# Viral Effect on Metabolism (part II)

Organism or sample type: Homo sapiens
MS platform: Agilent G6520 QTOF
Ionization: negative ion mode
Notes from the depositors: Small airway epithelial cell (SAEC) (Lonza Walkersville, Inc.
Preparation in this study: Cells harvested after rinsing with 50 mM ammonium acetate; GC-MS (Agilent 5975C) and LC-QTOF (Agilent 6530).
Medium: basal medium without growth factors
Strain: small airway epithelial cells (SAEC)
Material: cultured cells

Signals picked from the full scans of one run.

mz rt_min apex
732.480 5.71 2.0e4
733.484 5.76 8.6e3
135.031 5.83 7.1e3
154.947 6.20 5.2e3
172.958 6.25 7.7e3
249.026 6.40 5.3e3
248.972 6.41 1.3e4
233.045 6.60 6.9e3
267.074 6.65 1.1e4
982.992 6.71 8.8e4
1033.988 6.71 2.3e4
955.972 6.71 1.6e4
996.009 6.71 1.4e4
1176.235 6.71 1.3e4
1040.037 6.71 1.0e4
940.000 6.71 5.5e3
227.201 6.71 3.7e3
249.029 6.73 5.3e3
247.048 6.95 9.3e3
180.066 6.96 1.5e4
118.051 7.00 1.0e4
343.093 7.15 4.5e3
286.101 7.15 3.7e3
167.043 7.21 3.1e4
351.069 7.21 3.9e3
183.017 7.25 8.6e3
649.215 7.36 4.0e3
147.066 7.41 7.8e3
109.041 7.45 7.2e3
313.112 7.46 1.0e5
145.062 7.48 7.8e5
127.051 7.48 7.1e4
329.086 7.48 2.9e4
128.037 7.48 2.4e4
357.132 7.50 1.1e4
497.136 7.50 9.2e3
314.115 7.51 1.4e4
481.162 7.56 1.5e4
335.094 7.58 6.8e3
330.092 7.61 4.1e3
218.994 8.15 4.7e3
249.036 8.29 6.5e3
216.068 8.34 3.8e3
247.040 8.38 1.4e4
309.081 8.46 4.1e3
371.070 8.49 6.9e3
205.017 8.51 1.7e4
262.976 8.51 4.9e3
203.020 8.53 4.5e4
260.978 8.53 6.6e3
429.028 8.54 4.9e3
202.053 8.54 4.0e3
227.065 8.66 7.2e3
463.100 8.69 1.7e4
521.059 8.69 7.1e3
405.141 8.71 1.5e4
723.180 8.73 4.7e3
523.055 8.74 5.2e3
311.024 8.76 4.9e3
665.222 8.78 9.2e3
955.971 8.84 1.2e4
261.059 8.91 4.8e3
773.225 8.91 4.1e3
513.144 8.94 7.8e3
475.189 8.96 1.4e5
995.350 8.96 4.2e3
218.103 9.18 4.4e3
154.062 9.34 8.2e4
414.141 9.34 7.7e3
212.021 9.38 6.4e3
392.159 9.43 1.5e4
131.046 9.51 6.7e3
410.966 9.58 2.0e4
357.007 9.64 6.5e3
558.129 9.64 5.0e3
586.838 9.66 3.9e3
616.087 9.68 5.6e3
470.921 9.69 1.6e4
468.924 9.69 1.1e4
528.880 9.69 7.0e3
674.046 9.69 4.3e3
675.041 9.71 7.8e3
94.925 9.71 4.5e3
671.046 9.73 1.7e4
846.919 9.73 4.3e3
935.123 9.73 4.1e3
848.917 9.73 4.0e3
673.044 9.74 1.8e4
414.961 9.74 7.6e3
299.048 9.74 6.1e3
530.877 9.76 4.5e3
526.883 9.78 4.0e3
353.007 9.79 4.3e4
412.963 9.79 2.1e4
729.005 9.79 7.7e3
989.086 9.79 4.6e3
92.928 9.81 6.7e3
732.999 9.81 6.6e3
790.958 9.81 5.5e3
786.964 9.81 4.4e3
